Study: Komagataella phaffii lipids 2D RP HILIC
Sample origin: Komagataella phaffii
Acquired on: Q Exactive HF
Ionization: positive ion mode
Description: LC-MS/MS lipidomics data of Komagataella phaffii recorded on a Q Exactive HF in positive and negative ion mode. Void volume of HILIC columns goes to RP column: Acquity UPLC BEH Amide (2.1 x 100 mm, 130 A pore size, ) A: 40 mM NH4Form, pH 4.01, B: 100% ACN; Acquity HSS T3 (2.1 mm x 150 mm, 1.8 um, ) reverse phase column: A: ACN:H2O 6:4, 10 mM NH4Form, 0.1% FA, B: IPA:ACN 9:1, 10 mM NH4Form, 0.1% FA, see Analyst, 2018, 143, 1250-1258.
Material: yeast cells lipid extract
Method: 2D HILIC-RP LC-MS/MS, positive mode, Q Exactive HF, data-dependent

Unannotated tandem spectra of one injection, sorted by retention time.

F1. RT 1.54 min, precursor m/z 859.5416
mz = [255.717, 304.344, 312.236, 367.170, 405.432, 413.252, 469.279, 599.377, 655.407, 731.010, 735.133, 859.540];
intensity = [0.011, 0.072, 0.012, 0.011, 0.010, 0.060, 0.102, 0.141, 0.111, 0.014, 0.012, 1.000];

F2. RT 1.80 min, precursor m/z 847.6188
mz = [67.057, 83.085, 95.086, 102.055, 135.116, 247.242, 265.253, 304.333, 304.371, 339.288, 603.424, 603.535, 639.434, 748.833];
intensity = [0.016, 0.018, 0.029, 0.215, 0.017, 0.019, 0.121, 0.061, 0.024, 0.043, 0.025, 1.000, 0.017, 0.020];

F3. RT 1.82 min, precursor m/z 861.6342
mz = [95.086, 116.071, 149.813, 168.940, 212.880, 265.254, 304.347, 603.536, 604.039, 761.045];
intensity = [0.025, 1.000, 0.022, 0.023, 0.156, 0.057, 0.034, 0.765, 0.024, 0.026];

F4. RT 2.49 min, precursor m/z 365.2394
mz = [175.973, 210.784, 224.104, 250.199, 250.230, 256.129, 288.155, 304.355];
intensity = [0.047, 0.679, 0.060, 0.042, 0.046, 1.000, 0.219, 0.201];

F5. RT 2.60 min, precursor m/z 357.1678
mz = [87.044, 89.060, 214.879, 272.282, 304.346, 357.168];
intensity = [0.112, 0.068, 0.213, 0.062, 0.113, 1.000];

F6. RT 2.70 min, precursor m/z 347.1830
mz = [89.060, 97.866, 212.760, 268.754, 304.343, 347.183];
intensity = [0.171, 0.028, 0.231, 0.028, 0.052, 1.000];

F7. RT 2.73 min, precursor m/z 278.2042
mz = [57.070, 58.073, 81.070, 85.064, 95.085, 99.117, 100.120, 134.101, 164.106, 171.138, 172.141, 211.952, 211.977, 260.167];
intensity = [0.120, 0.048, 0.013, 0.013, 0.015, 0.015, 0.021, 0.011, 0.015, 0.436, 1.000, 0.026, 0.075, 0.011];

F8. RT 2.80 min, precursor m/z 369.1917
mz = [59.049, 83.049, 85.064, 109.065, 111.080, 123.080, 153.091, 163.075, 171.101, 181.085, 257.136, 277.217, 295.227, 313.121];
intensity = [0.056, 0.243, 0.068, 0.063, 0.210, 0.157, 0.076, 1.000, 0.090, 0.068, 0.055, 0.073, 0.078, 0.353];

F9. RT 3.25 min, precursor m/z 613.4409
mz = [198.090, 214.155, 304.322, 304.362, 426.318, 492.360, 501.312, 539.366, 566.440, 595.431, 613.440];
intensity = [0.022, 0.020, 0.038, 0.074, 0.026, 0.032, 0.044, 0.030, 0.179, 0.176, 1.000];

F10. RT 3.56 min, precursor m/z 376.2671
mz = [114.072, 158.079, 176.090, 194.101, 212.224, 212.251, 270.243, 271.246, 304.346, 314.251, 358.259];
intensity = [1.000, 0.225, 0.083, 0.295, 0.261, 0.139, 0.078, 0.071, 0.087, 0.154, 0.211];

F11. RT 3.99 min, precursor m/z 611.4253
mz = [304.344, 406.344, 490.348, 499.297, 564.420, 593.408, 611.424];
intensity = [0.140, 0.028, 0.041, 0.039, 0.201, 0.038, 1.000];

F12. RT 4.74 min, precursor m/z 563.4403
mz = [60.976, 78.020, 136.009, 210.775, 304.355, 443.786, 475.052, 516.439, 563.440];
intensity = [0.025, 0.026, 0.035, 0.209, 0.098, 0.027, 0.026, 0.045, 1.000];

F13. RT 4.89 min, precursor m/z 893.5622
mz = [86.097, 89.920, 124.094, 124.894, 146.982, 215.264, 304.348, 603.534, 625.517, 749.512, 808.587];
intensity = [0.252, 0.048, 0.049, 0.047, 0.610, 0.061, 0.073, 0.347, 1.000, 0.938, 0.717];

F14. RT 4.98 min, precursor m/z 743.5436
mz = [66.944, 67.055, 81.070, 86.096, 95.086, 97.102, 109.102, 121.101, 184.073, 185.077, 265.253, 304.352, 601.521, 602.523];
intensity = [0.011, 0.011, 0.022, 0.022, 0.021, 0.011, 0.017, 0.013, 1.000, 0.148, 0.014, 0.018, 0.022, 0.367];

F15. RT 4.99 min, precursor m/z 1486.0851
mz = [125.000, 184.074, 185.077, 198.089, 304.352, 599.502, 600.508, 601.520, 602.524, 603.535, 604.542, 730.539, 756.553];
intensity = [0.012, 1.000, 0.022, 0.017, 0.013, 0.015, 0.022, 0.191, 0.061, 0.156, 0.020, 0.028, 0.030];

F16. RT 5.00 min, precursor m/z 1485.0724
mz = [184.074, 185.077, 263.237, 265.253, 304.346, 306.279, 599.505, 600.508, 601.520, 601.635, 602.523, 602.635, 603.534, 604.538];
intensity = [1.000, 0.052, 0.047, 0.043, 0.047, 0.016, 0.501, 0.360, 0.729, 0.015, 0.488, 0.016, 0.372, 0.179];

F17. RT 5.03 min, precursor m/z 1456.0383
mz = [164.009, 263.237, 304.351, 337.275, 573.487, 574.492, 575.504, 576.511, 577.522, 597.488, 598.491, 599.504, 600.510, 601.516];
intensity = [0.045, 0.044, 0.044, 0.036, 0.079, 0.044, 0.771, 0.058, 0.104, 0.179, 0.095, 1.000, 0.064, 0.055];

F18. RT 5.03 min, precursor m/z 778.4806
mz = [86.097, 136.941, 146.982, 179.982, 184.074, 190.866, 304.341, 573.488, 595.471, 664.662, 719.462, 735.436, 749.544, 778.469];
intensity = [0.094, 0.030, 0.233, 0.275, 1.000, 0.015, 0.075, 0.064, 0.284, 0.018, 0.059, 0.029, 0.018, 0.092];

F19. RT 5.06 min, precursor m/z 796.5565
mz = [86.097, 162.956, 184.074, 225.978, 256.935, 304.356, 446.495, 473.658, 737.454];
intensity = [0.082, 0.129, 1.000, 0.018, 0.019, 0.024, 0.019, 0.021, 0.027];

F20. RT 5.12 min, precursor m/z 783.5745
mz = [146.822, 184.073, 185.077, 200.785, 211.088, 211.112, 221.906, 304.329, 304.360, 477.456];
intensity = [0.011, 1.000, 0.126, 0.010, 0.103, 0.025, 0.011, 0.017, 0.017, 0.012];

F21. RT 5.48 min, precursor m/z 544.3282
mz = [58.212, 64.475, 114.158, 147.081, 153.091, 177.563, 212.619, 304.353];
intensity = [0.042, 0.047, 0.044, 1.000, 0.179, 0.046, 0.337, 0.090];

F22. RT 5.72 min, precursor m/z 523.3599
mz = [86.096, 184.073, 185.077, 186.078, 210.881, 304.353];
intensity = [0.019, 1.000, 0.247, 0.026, 0.051, 0.021];

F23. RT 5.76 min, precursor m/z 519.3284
mz = [124.910, 184.073, 185.077, 304.356];
intensity = [0.022, 1.000, 0.236, 0.032];

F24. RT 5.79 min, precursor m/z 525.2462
mz = [104.107, 105.111, 184.073, 185.076, 507.364, 525.248];
intensity = [0.798, 0.207, 1.000, 0.294, 0.063, 0.585];

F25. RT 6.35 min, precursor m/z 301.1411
mz = [112.896, 129.072, 178.100, 282.015, 301.141];
intensity = [0.298, 0.055, 0.059, 0.061, 1.000];

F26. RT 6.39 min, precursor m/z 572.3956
mz = [88.112, 176.853, 209.073, 304.335, 304.372, 367.256, 540.414];
intensity = [1.000, 0.029, 0.025, 0.112, 0.036, 0.033, 0.030];

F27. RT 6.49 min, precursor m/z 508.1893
mz = [51.062, 112.896, 211.033, 211.054, 211.084, 304.352];
intensity = [0.166, 0.162, 0.175, 0.985, 1.000, 0.361];

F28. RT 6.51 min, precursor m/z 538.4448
mz = [210.900, 304.327, 304.364, 426.317, 491.441, 538.445];
intensity = [0.265, 0.034, 0.047, 0.096, 0.103, 1.000];

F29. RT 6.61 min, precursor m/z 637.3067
mz = [53.003, 57.070, 155.054, 156.044, 188.054, 304.341, 337.019, 393.085, 469.118, 525.181, 553.684, 581.243, 637.305];
intensity = [0.013, 0.022, 0.014, 0.017, 0.016, 0.016, 0.043, 0.124, 0.063, 0.471, 0.017, 1.000, 0.089];

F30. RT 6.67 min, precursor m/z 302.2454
mz = [50.010, 62.076, 112.896, 154.970, 302.246];
intensity = [0.121, 0.123, 0.235, 0.130, 1.000];

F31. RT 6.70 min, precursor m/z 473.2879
mz = [112.896, 115.917, 215.133, 381.240, 473.287];
intensity = [0.023, 0.020, 0.116, 0.722, 1.000];

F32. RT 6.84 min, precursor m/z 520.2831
mz = [69.070, 112.895, 133.101, 149.096, 207.078, 214.052, 304.363];
intensity = [0.039, 0.070, 1.000, 0.150, 0.288, 0.216, 0.042];

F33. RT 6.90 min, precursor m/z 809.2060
mz = [127.112, 151.112, 197.154, 215.164, 269.987, 377.388, 452.214, 809.205];
intensity = [0.035, 0.032, 0.068, 0.126, 0.027, 0.028, 0.033, 1.000];

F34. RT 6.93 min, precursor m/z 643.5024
mz = [57.998, 377.253, 378.264, 445.316, 475.311, 489.378, 501.378, 531.376, 557.439, 643.502];
intensity = [0.023, 0.129, 0.035, 0.522, 0.101, 0.088, 0.034, 0.637, 0.162, 1.000];

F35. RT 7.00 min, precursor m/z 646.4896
mz = [304.355, 429.319, 449.346, 534.364, 631.462, 646.491];
intensity = [0.156, 0.047, 0.037, 0.310, 0.046, 1.000];

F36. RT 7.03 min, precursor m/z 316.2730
mz = [74.060, 93.878, 112.896, 114.893, 162.933, 251.716, 271.730, 304.357, 316.273];
intensity = [1.000, 0.026, 0.055, 0.037, 0.028, 0.037, 0.114, 0.031, 0.068];

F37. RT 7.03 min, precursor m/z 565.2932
mz = [55.948, 56.075, 190.110, 201.760, 211.071, 268.791, 304.350, 565.299];
intensity = [0.048, 0.049, 0.059, 0.044, 0.603, 0.044, 0.193, 1.000];

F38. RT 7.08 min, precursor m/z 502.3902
mz = [71.932, 304.357, 327.197, 353.248, 419.484, 439.321];
intensity = [0.016, 0.017, 0.020, 0.137, 0.020, 1.000];

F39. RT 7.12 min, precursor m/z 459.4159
mz = [74.096, 291.079, 347.141, 403.203];
intensity = [1.000, 0.021, 0.132, 0.495];

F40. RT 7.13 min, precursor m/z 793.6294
mz = [81.019, 94.026, 122.058, 164.105, 192.136, 206.152, 220.168, 221.175, 248.163, 250.178, 266.172, 304.333, 362.302, 406.293];
intensity = [0.590, 0.147, 0.051, 0.110, 0.054, 0.062, 0.038, 0.772, 0.052, 1.000, 0.306, 0.053, 0.048, 0.062];

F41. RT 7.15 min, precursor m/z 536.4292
mz = [179.995, 203.108, 240.948, 240.979, 304.337, 424.302, 439.124, 489.424, 536.430];
intensity = [0.024, 0.025, 0.029, 0.025, 0.127, 0.141, 0.028, 0.033, 1.000];

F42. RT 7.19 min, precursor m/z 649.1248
mz = [91.054, 105.937, 133.101, 134.105, 135.080, 147.080, 148.084, 153.091, 165.092, 171.101, 274.763, 304.337, 335.186, 336.187];
intensity = [0.033, 0.025, 1.000, 0.274, 0.029, 0.445, 0.146, 0.173, 0.023, 0.099, 0.028, 0.104, 0.030, 0.034];

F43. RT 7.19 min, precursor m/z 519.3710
mz = [67.974, 111.854, 231.139, 299.063, 362.149, 362.189, 418.254, 444.455, 474.312];
intensity = [0.047, 0.064, 0.063, 0.056, 0.061, 0.934, 1.000, 0.056, 0.423];

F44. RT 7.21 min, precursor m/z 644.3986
mz = [91.054, 95.016, 109.032, 127.076, 133.101, 147.080, 153.091, 210.804, 213.095, 231.107, 295.173, 304.329, 313.182, 430.319];
intensity = [0.025, 0.037, 0.029, 0.032, 1.000, 0.044, 0.041, 0.279, 0.081, 0.027, 0.253, 0.044, 0.040, 0.023];

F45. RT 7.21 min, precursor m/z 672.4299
mz = [95.016, 109.031, 133.101, 147.081, 153.091, 171.102, 185.099, 211.754, 211.779, 213.094, 231.106, 295.172, 304.352, 313.183];
intensity = [0.044, 0.045, 1.000, 0.095, 0.042, 0.037, 0.054, 0.166, 0.067, 0.113, 0.042, 0.453, 0.046, 0.107];

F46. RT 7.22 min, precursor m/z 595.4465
mz = [210.186, 251.295, 304.348, 595.444];
intensity = [0.335, 0.036, 0.061, 1.000];

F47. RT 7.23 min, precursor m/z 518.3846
mz = [60.986, 112.896, 141.842, 304.337, 361.156, 417.219, 420.662, 473.283];
intensity = [0.011, 0.015, 0.012, 0.027, 0.146, 1.000, 0.014, 0.469];

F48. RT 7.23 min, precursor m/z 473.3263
mz = [57.070, 88.112, 127.076, 297.185, 305.094, 307.110, 319.111, 361.156, 363.170, 375.171, 399.251, 417.219, 417.285, 455.315];
intensity = [0.083, 0.047, 0.041, 0.015, 0.133, 0.013, 0.039, 0.645, 0.049, 0.030, 0.013, 1.000, 0.012, 0.027];

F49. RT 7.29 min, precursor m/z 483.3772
mz = [88.112, 89.060, 133.086, 177.113, 212.937, 427.245];
intensity = [0.035, 0.316, 0.213, 0.034, 0.192, 1.000];

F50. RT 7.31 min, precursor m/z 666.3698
mz = [69.032, 103.957, 158.951, 210.812, 210.837, 271.207, 279.113, 304.353, 315.362, 335.176, 453.118, 509.187, 565.244, 621.311];
intensity = [0.032, 0.030, 0.033, 0.287, 0.083, 0.033, 0.044, 0.111, 0.030, 0.050, 0.056, 0.423, 0.114, 1.000];

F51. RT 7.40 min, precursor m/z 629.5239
mz = [69.944, 140.107, 363.274, 364.281, 388.282, 431.337, 461.335, 475.399, 487.400, 500.407, 517.398, 543.462, 614.501, 629.523];
intensity = [0.029, 0.014, 0.040, 0.020, 0.020, 0.411, 0.056, 0.106, 0.057, 0.017, 0.554, 0.104, 0.019, 1.000];

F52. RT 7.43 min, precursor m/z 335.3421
mz = [89.060, 112.896, 212.050, 291.840, 304.362, 335.342];
intensity = [0.017, 0.023, 0.118, 0.013, 0.018, 1.000];

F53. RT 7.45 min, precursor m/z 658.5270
mz = [74.913, 138.128, 212.058, 260.947, 304.335, 383.692, 475.399, 546.400, 630.527, 658.525];
intensity = [0.024, 0.562, 0.251, 0.028, 0.035, 0.036, 0.166, 0.546, 0.054, 1.000];

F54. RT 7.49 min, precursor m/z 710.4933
mz = [102.872, 114.060, 131.084, 294.795, 304.337, 372.293, 497.248, 535.300, 553.306, 591.361, 609.374, 640.899, 647.424];
intensity = [0.053, 0.056, 0.056, 0.055, 0.454, 0.060, 0.060, 0.089, 0.106, 0.572, 0.100, 0.056, 1.000];

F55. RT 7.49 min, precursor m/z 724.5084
mz = [63.034, 140.028, 248.872, 304.339, 439.204, 495.267, 511.262, 549.311, 551.333, 567.324, 605.375, 623.387, 661.438, 679.452];
intensity = [0.025, 0.019, 0.023, 0.098, 0.031, 0.123, 0.493, 0.042, 0.134, 1.000, 0.147, 0.817, 0.155, 0.241];

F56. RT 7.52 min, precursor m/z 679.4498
mz = [212.005, 212.030, 304.357, 331.966, 334.024, 493.249, 495.262, 511.258, 549.313, 551.331, 567.316, 605.376, 623.381, 661.435];
intensity = [0.279, 0.087, 0.070, 0.044, 0.051, 0.251, 0.090, 0.253, 0.842, 0.066, 0.182, 1.000, 0.081, 0.271];

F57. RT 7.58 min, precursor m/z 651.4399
mz = [71.886, 106.951, 167.922, 174.938, 195.202, 226.951, 242.926, 304.362, 326.309, 326.342, 326.387, 340.359, 575.389, 648.594];
intensity = [0.011, 0.029, 0.014, 0.031, 0.015, 0.119, 0.228, 0.020, 0.026, 1.000, 0.024, 0.026, 0.015, 0.015];

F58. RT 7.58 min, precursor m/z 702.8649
mz = [77.087, 158.964, 226.951, 281.997, 294.941, 304.344, 357.065, 362.927];
intensity = [0.024, 0.056, 1.000, 0.026, 0.029, 0.301, 0.028, 0.108];

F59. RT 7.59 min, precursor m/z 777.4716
mz = [80.052, 106.951, 158.964, 226.952, 232.897, 242.926, 304.348, 319.118, 491.769, 777.472];
intensity = [0.041, 0.045, 0.053, 0.088, 0.212, 0.174, 0.265, 0.051, 0.040, 1.000];

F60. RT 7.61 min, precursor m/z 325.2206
mz = [149.024, 150.027, 304.365];
intensity = [0.575, 1.000, 0.304];

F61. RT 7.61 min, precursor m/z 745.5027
mz = [77.168, 82.830, 88.420, 201.994, 212.382, 212.408, 304.355, 745.502];
intensity = [0.021, 0.027, 0.025, 0.023, 0.114, 0.105, 0.041, 1.000];

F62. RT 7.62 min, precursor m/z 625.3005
mz = [55.963, 90.976, 158.964, 216.922, 226.952, 304.329];
intensity = [0.051, 0.085, 0.096, 0.800, 1.000, 0.132];

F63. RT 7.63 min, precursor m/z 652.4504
mz = [55.028, 77.971, 124.051, 226.951, 243.942, 304.345, 439.204, 495.266, 495.329, 551.329, 607.393];
intensity = [0.027, 0.014, 0.017, 0.127, 0.020, 0.120, 0.099, 1.000, 0.020, 0.762, 0.237];

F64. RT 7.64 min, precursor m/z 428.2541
mz = [213.007, 229.001, 230.001, 248.012, 265.075, 266.076, 280.092, 281.068, 282.069, 296.085, 297.066, 298.066, 304.358, 428.254];
intensity = [0.042, 0.121, 0.120, 0.035, 0.080, 0.150, 0.084, 0.071, 0.144, 0.034, 0.072, 0.110, 0.034, 1.000];

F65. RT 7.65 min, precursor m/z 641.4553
mz = [60.042, 63.024, 96.922, 216.923, 226.953, 232.897, 242.926, 256.727, 298.741, 304.333, 310.984, 561.685];
intensity = [0.138, 0.140, 0.389, 0.387, 0.205, 1.000, 0.647, 0.156, 0.168, 0.480, 0.161, 0.179];

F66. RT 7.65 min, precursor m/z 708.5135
mz = [88.112, 102.128, 210.754, 210.780, 216.922, 226.952, 232.897, 242.926, 304.333, 304.367, 490.688, 495.266, 551.329, 607.386];
intensity = [0.041, 1.000, 0.179, 0.164, 0.041, 0.036, 0.241, 0.122, 0.063, 0.029, 0.027, 0.095, 0.166, 0.114];

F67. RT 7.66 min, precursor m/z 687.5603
mz = [78.079, 80.932, 101.893, 102.128, 278.050, 304.338, 534.873];
intensity = [0.022, 0.023, 0.022, 1.000, 0.025, 0.041, 0.026];

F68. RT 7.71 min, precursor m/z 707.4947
mz = [304.327, 304.366, 439.203, 495.267, 496.269, 551.329, 552.333, 552.415, 552.432, 607.392, 608.395, 639.501, 663.447, 664.457];
intensity = [0.017, 0.015, 0.025, 0.332, 0.542, 0.438, 1.000, 0.016, 0.018, 0.215, 0.769, 0.056, 0.028, 0.166];

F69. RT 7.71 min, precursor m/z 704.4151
mz = [156.962, 226.951, 227.955, 304.333, 704.415];
intensity = [0.019, 0.154, 0.038, 0.023, 1.000];

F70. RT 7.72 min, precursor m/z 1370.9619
mz = [495.267, 551.329, 607.392, 663.455];
intensity = [0.135, 0.533, 1.000, 0.770];

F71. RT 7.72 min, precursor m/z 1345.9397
mz = [495.266, 496.270, 497.273, 551.329, 552.333, 553.336, 607.392, 608.395, 609.398, 610.402, 663.455, 664.458, 665.461, 666.465];
intensity = [0.183, 0.248, 0.121, 0.417, 0.713, 0.459, 0.475, 1.000, 0.715, 0.201, 0.228, 0.544, 0.513, 0.174];

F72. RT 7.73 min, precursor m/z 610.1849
mz = [91.057, 167.055, 239.095, 285.009, 299.062, 311.258, 313.274, 337.274, 339.289, 355.070, 415.037, 418.995, 498.275, 575.504];
intensity = [0.131, 0.112, 0.318, 0.209, 0.255, 0.313, 0.319, 0.295, 0.329, 1.000, 0.074, 0.108, 0.065, 0.322];

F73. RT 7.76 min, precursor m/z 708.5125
mz = [304.340, 439.206, 440.208, 495.267, 496.270, 551.329, 552.332, 607.392, 608.395, 641.513, 663.454, 664.458];
intensity = [0.021, 0.013, 0.016, 0.206, 0.431, 0.293, 1.000, 0.173, 0.980, 0.188, 0.026, 0.439];

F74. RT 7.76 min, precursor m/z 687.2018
mz = [91.057, 167.056, 225.043, 239.095, 355.070, 356.070, 357.070, 358.068, 359.029, 360.029, 361.027, 362.026, 431.086, 432.088];
intensity = [0.668, 0.329, 0.232, 0.355, 0.237, 0.324, 0.334, 0.280, 0.597, 0.925, 1.000, 0.778, 0.242, 0.329];

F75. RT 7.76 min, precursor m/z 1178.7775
mz = [90.977, 158.964, 226.952, 294.938, 362.927, 430.914, 431.015, 498.902, 559.516, 560.518, 566.885, 634.875, 702.862, 770.851];
intensity = [0.074, 0.092, 0.534, 0.096, 0.748, 1.000, 0.015, 0.253, 0.128, 0.018, 0.118, 0.072, 0.050, 0.021];

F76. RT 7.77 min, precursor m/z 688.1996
mz = [91.058, 167.055, 239.094, 241.092, 301.060, 355.070, 357.068, 359.024, 360.029, 361.027, 362.027, 363.024, 431.091, 433.084];
intensity = [0.382, 0.237, 0.278, 0.300, 0.162, 0.184, 0.475, 0.297, 0.505, 1.000, 0.427, 0.395, 0.279, 0.202];

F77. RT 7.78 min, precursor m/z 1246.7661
mz = [158.965, 169.190, 212.097, 226.951, 294.940, 304.361, 362.926, 430.914, 498.901, 566.889, 634.872, 702.864, 1135.643, 1178.715];
intensity = [0.068, 0.019, 0.134, 0.345, 0.071, 0.024, 0.568, 1.000, 0.283, 0.187, 0.041, 0.021, 0.021, 0.021];

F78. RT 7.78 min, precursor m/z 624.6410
mz = [88.112, 90.977, 158.964, 216.923, 226.952, 304.363, 325.274, 327.289, 339.289, 352.899, 401.137, 430.435, 498.186, 589.523];
intensity = [1.000, 0.023, 0.063, 0.245, 0.349, 0.016, 0.212, 0.025, 0.210, 0.018, 0.017, 0.015, 0.017, 0.121];

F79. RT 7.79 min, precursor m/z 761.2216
mz = [91.057, 167.055, 216.923, 226.951, 239.095, 299.062, 300.062, 301.059, 302.060, 359.028, 360.029, 361.027, 362.027, 417.034];
intensity = [0.376, 0.630, 0.350, 0.526, 0.386, 1.000, 0.901, 0.780, 0.368, 0.410, 0.552, 0.584, 0.340, 0.286];

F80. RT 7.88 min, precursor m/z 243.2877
mz = [78.987, 90.977, 106.951, 107.967, 193.017, 243.288];
intensity = [0.011, 0.023, 0.425, 0.016, 0.013, 1.000];

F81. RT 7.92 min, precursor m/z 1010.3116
mz = [119.014, 215.760, 304.359, 328.697, 373.733, 413.267, 430.486, 441.673, 516.296, 619.526];
intensity = [0.046, 0.229, 0.056, 0.051, 0.054, 1.000, 0.062, 0.053, 0.051, 0.240];

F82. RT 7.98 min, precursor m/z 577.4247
mz = [82.890, 109.102, 123.117, 148.924, 197.081, 237.109, 290.044, 304.339, 350.304, 577.426];
intensity = [0.034, 0.049, 0.040, 0.044, 1.000, 0.043, 0.034, 0.051, 0.038, 0.163];

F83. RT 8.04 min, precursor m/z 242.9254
mz = [106.951, 142.159, 186.222];
intensity = [1.000, 0.053, 0.039];

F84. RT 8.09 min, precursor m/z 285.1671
mz = [81.089, 96.922, 155.031, 173.042, 191.053, 229.105, 247.116, 285.167];
intensity = [0.010, 0.021, 0.100, 0.648, 0.063, 0.336, 0.165, 1.000];

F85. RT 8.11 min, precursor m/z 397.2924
mz = [78.980, 125.006, 155.031, 155.162, 161.128, 173.042, 191.053, 267.001, 285.167, 303.178, 304.329, 304.370, 381.129, 397.291];
intensity = [0.018, 0.018, 0.026, 0.024, 0.020, 1.000, 0.319, 0.022, 0.538, 0.307, 0.070, 0.050, 0.019, 0.255];

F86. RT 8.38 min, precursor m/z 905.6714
mz = [74.097, 81.070, 95.086, 97.101, 265.252, 304.339, 601.520, 603.534, 623.501, 625.518];
intensity = [0.043, 0.035, 0.028, 0.030, 0.030, 0.042, 0.562, 0.333, 1.000, 0.571];

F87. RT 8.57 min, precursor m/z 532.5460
mz = [194.181, 210.905, 210.933, 231.057, 304.345, 449.125, 532.545];
intensity = [0.021, 0.137, 0.134, 0.022, 0.087, 0.024, 1.000];

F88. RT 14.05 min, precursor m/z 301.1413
mz = [52.495, 54.493, 68.438, 104.468, 108.302, 109.507, 118.436, 150.838, 155.255, 203.426, 213.326, 213.352, 301.141];
intensity = [0.044, 0.040, 0.041, 0.039, 0.045, 0.043, 0.042, 0.046, 0.050, 0.052, 0.137, 0.181, 1.000];
